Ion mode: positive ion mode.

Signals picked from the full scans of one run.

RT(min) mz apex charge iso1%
12.57 112.519 2.5e1 - -
12.59 139.990 4.6e1 - -
12.59 473.357 2.3e1 - -
12.61 512.421 3.4e1 - -
12.61 128.954 1.8e1 - -
12.62 137.968 1.5e1 - -
12.64 101.072 1.6e1 - -
12.65 100.013 1.5e1 - -
12.69 145.956 1.9e1 - -
12.69 128.953 1.7e1 - -
12.70 115.966 2.6e1 - -
12.72 184.991 4.4e1 - -
12.72 451.369 2.1e1 - -
12.73 429.324 5.0e1 - -
12.73 143.964 3.5e1 - -
12.73 468.395 3.3e1 - -
12.73 241.889 2.4e1 - -
12.74 182.972 3.3e1 - -
12.75 158.967 4.2e1 - -
12.75 115.968 2.7e1 - -
12.75 363.312 1.9e1 - -
12.75 243.892 1.9e1 - -
12.75 145.961 1.5e1 - -
12.77 110.021 2.9e1 - -
12.77 113.018 2.5e1 - -
12.79 223.994 2.1e1 - -
12.79 241.893 1.7e1 - -
12.79 165.990 1.7e1 - -
12.80 429.323 4.9e1 - -
12.80 839.501 2.1e1 - -
12.82 424.370 3.4e1 - -
12.84 141.962 3.1e1 - -
12.84 472.254 2.2e1 - -
12.85 335.264 6.5e1 1 27
12.85 507.286 2.7e1 - -
12.85 529.262 2.2e1 - -
12.85 548.374 2.1e1 - -
12.85 141.985 2.8e1 - -
12.85 182.972 2.7e1 - -
12.85 407.342 2.3e1 - -
12.85 145.956 1.7e1 - -
12.89 491.283 4.7e1 - -
12.89 140.999 2.5e1 - -
12.89 223.994 1.8e1 - -
12.90 531.274 3.8e1 - -
12.90 363.313 3.7e1 - -
12.90 565.214 3.6e1 - -
12.92 158.965 3.4e1 1 18
12.92 364.333 2.3e1 - -
12.92 101.073 2.1e1 - -
12.92 473.156 1.5e1 - -
12.93 385.296 3.4e1 - -
12.93 473.279 3.4e1 - -
12.93 394.366 1.7e1 - -
12.94 489.274 3.6e1 - -
12.95 140.999 2.7e1 - -
12.95 141.962 2.6e1 - -
12.96 497.313 2.0e1 - -
12.97 659.376 5.5e1 - -
12.97 891.565 2.6e1 - -
12.98 532.412 5.6e1 - -
12.98 335.261 4.2e1 - -
12.98 712.473 4.1e1 - -
12.98 466.716 1.8e1 - -
12.98 303.690 1.7e1 - -
12.99 874.544 5.3e1 - -
12.99 468.396 1.6e1 - -
13.00 588.374 4.7e1 - -
13.00 464.225 1.8e1 - -
13.01 622.384 2.7e1 - -
13.01 243.888 2.6e1 - -
13.01 141.987 2.5e1 - -
13.03 429.318 2.0e1 - -
13.04 184.992 5.0e1 - -
13.04 112.520 2.5e1 - -
13.05 141.001 2.8e1 - -
13.05 223.997 1.6e1 - -
13.05 634.458 1.6e1 - -
13.07 545.388 5.7e1 - -
13.07 143.964 4.0e1 - -
13.07 113.016 2.5e1 - -
13.07 747.427 1.9e1 - -
13.07 466.223 4.7e1 2 54
13.07 335.267 3.2e1 - -
13.07 550.434 2.8e1 - -
13.07 742.483 2.5e1 1 64
13.07 464.729 1.7e1 - -
13.08 890.557 6.0e1 - -
13.08 595.298 3.1e1 - -
13.08 693.464 2.6e1 - -
13.08 141.989 2.6e1 - -
13.08 141.964 2.4e1 - -
13.08 429.327 2.1e1 - -
13.08 897.496 1.8e1 - -
13.08 464.224 1.8e1 - -
13.08 341.273 1.5e1 - -
13.08 901.477 1.5e1 1 60
13.09 890.542 5.3e1 - -
13.09 712.478 4.5e1 - -
13.09 165.989 2.0e1 - -
